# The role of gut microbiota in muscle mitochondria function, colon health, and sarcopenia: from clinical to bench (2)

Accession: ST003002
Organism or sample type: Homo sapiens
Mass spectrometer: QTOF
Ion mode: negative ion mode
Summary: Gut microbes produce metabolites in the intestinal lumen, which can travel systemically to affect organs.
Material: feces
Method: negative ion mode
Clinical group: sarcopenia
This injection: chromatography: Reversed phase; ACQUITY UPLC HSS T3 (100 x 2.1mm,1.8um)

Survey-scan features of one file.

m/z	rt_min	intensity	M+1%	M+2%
575.201	5.96	7.2e2	-	-
617.167	5.96	6.3e2	-	-
473.253	5.96	3.4e2	-	-
577.200	5.96	3.4e2	-	-
599.245	5.97	7.7e2	-	-
401.217	5.97	3.1e2	-	-
426.065	5.98	1.3e3	-	-
390.092	5.98	5.4e2	-	-
323.183	5.99	8.6e2	-	-
428.062	5.99	8.2e2	-	-
283.191	5.99	5.3e2	-	-
364.197	5.99	4.6e2	-	-
195.770	6.00	4.1e2	-	-
389.163	6.00	4.1e2	-	-
385.167	6.01	3.6e2	-	-
246.075	6.03	3.2e2	-	-
253.827	6.03	3.1e2	-	-
365.059	6.04	5.2e2	-	-
349.093	6.04	4.5e2	-	-
167.144	6.05	9.9e2	-	-
314.118	6.05	9.0e2	-	-
327.111	6.05	4.8e2	-	-
393.979	6.05	4.3e2	-	-
375.184	6.06	1.2e3	-	-
303.068	6.06	4.2e2	-	-
143.991	6.06	3.1e2	-	-
377.199	6.07	5.3e2	-	-
158.847	6.08	2.9e2	-	-
697.360	6.08	6.4e2	-	-
529.281	6.08	6.3e2	-	-
373.167	6.08	3.6e2	-	-
405.263	6.09	4.2e2	-	-
179.841	6.10	3.5e2	-	-
186.121	6.10	3.3e2	-	-
241.793	6.10	2.8e2	-	-
495.331	6.11	1.2e3	25	-
471.285	6.11	6.4e2	-	-
125.874	6.11	3.0e2	-	-
313.995	6.11	2.7e2	-	-
470.275	6.12	8.1e2	-	-
